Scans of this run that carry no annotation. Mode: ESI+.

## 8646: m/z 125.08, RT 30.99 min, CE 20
125.07  100

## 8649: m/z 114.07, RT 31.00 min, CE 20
114.07  100
70.07  85

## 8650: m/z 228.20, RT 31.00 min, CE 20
109.11  33
95.09  100
67.06  27

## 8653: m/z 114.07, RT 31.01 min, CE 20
114.07  100
70.07  66

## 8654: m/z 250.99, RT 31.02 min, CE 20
250.99  46
241.99  88
223.98  100
196.97  57

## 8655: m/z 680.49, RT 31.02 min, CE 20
665.47  14
664.47  57
663.46  100
607.40  26

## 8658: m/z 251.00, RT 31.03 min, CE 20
250.99  54
241.99  96
223.98  100
196.97  50

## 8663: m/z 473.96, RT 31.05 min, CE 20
473.96  100
464.97  70

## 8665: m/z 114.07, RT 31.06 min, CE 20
114.07  100
70.07  92

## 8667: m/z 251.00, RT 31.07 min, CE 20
250.99  49
241.99  100
223.98  91
196.97  41

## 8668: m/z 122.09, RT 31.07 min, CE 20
122.10  100

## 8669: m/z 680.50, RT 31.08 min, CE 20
665.47  14
664.47  52
663.46  100
607.40  20

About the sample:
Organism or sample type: Homo sapiens
Mass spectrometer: Bruker Impact II QqTOF
Method: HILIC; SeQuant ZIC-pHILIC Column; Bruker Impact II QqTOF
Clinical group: compensated NAFLD-related cirrhosis
Material: serum
Run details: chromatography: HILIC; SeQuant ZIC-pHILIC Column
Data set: Cirrhosis-related metabolomics study
